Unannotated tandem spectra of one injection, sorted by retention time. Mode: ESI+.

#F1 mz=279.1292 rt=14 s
{"mz": [244.871, 222.889, 186.912, 164.930, 164.029, 162.050, 160.035, 130.087, 120.003, 96.922, 84.081, 82.945, 62.982],
 "intensity": [10, 3, 12, 100, 30, 2, 4, 2, 10, 6, 3, 3, 5]}

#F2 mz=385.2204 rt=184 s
{"mz": [385.220, 267.996, 266.155, 215.008, 211.170, 196.974, 193.159, 191.767, 177.060, 143.879, 137.097, 135.117, 133.101, 118.930, 109.082, 84.081, 73.920, 70.066, 62.997],
 "intensity": [100, 4, 5, 5, 5, 5, 9, 4, 4, 5, 6, 6, 13, 4, 4, 6, 3, 6, 4]}

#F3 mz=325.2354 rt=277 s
{"mz": [325.235, 229.121, 208.127, 174.993, 137.076, 112.067, 100.876, 98.984, 80.948],
 "intensity": [43, 7, 5, 13, 5, 5, 5, 100, 14]}

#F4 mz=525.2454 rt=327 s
{"mz": [407.855, 384.027, 357.262, 350.215, 349.212, 337.275, 300.220, 235.935, 221.003, 184.074, 144.875, 138.101, 116.992, 104.107],
 "intensity": [8, 9, 6, 24, 100, 8, 7, 7, 18, 11, 7, 7, 10, 7]}

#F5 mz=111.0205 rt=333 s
{"mz": [105.004, 98.007, 97.010, 96.009, 89.002, 88.004, 87.004, 82.065, 77.999, 72.937, 70.065, 69.045, 67.054, 60.045, 58.066, 56.965],
 "intensity": [2, 17, 35, 14, 25, 60, 100, 3, 5, 5, 6, 2, 2, 2, 3, 3]}

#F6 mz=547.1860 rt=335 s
{"mz": [411.209, 409.058, 406.062, 348.782, 344.226, 343.222, 341.997, 335.816, 244.799, 184.074, 158.964, 123.079, 90.977, 80.948],
 "intensity": [5, 4, 5, 4, 22, 100, 4, 4, 5, 7, 4, 4, 10, 13]}

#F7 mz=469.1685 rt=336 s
{"mz": [458.475, 389.213, 381.079, 357.910, 344.226, 343.222, 342.357, 220.243, 91.888, 83.891, 80.948, 76.025, 74.088, 54.085],
 "intensity": [5, 5, 5, 6, 17, 100, 4, 5, 6, 4, 14, 4, 4, 3]}

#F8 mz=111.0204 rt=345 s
{"mz": [106.015, 105.003, 98.007, 97.010, 96.009, 94.029, 89.002, 88.004, 87.004, 84.081, 83.061, 83.049, 82.065, 78.889, 77.999, 72.937, 70.065, 69.045, 58.066],
 "intensity": [3, 3, 18, 50, 11, 2, 37, 82, 100, 3, 2, 3, 2, 2, 6, 6, 13, 3, 3]}

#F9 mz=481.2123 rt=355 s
{"mz": [346.242, 345.238, 310.311, 274.160, 224.243, 158.964, 157.928, 140.175, 133.087, 91.889, 90.977, 89.060, 82.945, 80.948],
 "intensity": [20, 100, 11, 4, 3, 6, 3, 3, 3, 8, 11, 3, 3, 7]}

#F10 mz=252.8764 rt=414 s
{"mz": [212.238, 185.889, 184.889, 135.117, 95.086, 87.044, 81.070, 69.070, 55.055],
 "intensity": [4, 15, 100, 2, 3, 3, 2, 3, 3]}

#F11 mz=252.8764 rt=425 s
{"mz": [212.238, 185.889, 184.889, 135.118, 87.044, 83.086, 69.070, 60.045],
 "intensity": [6, 12, 100, 4, 4, 3, 6, 3]}

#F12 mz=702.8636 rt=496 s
{"mz": [519.903, 515.290, 392.005, 362.926, 294.939, 283.007, 255.174, 227.955, 226.952, 158.999, 158.964, 90.977],
 "intensity": [2, 2, 2, 11, 3, 2, 2, 5, 100, 2, 62, 57]}

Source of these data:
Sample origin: Mus musculus
Mass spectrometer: Q Exactive
Treatment: mono-colonized with Enterococcus faecium
Material: feces
Data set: Mono-Colonized GF Reporter Mice
Tags: Germ-free, Mouse
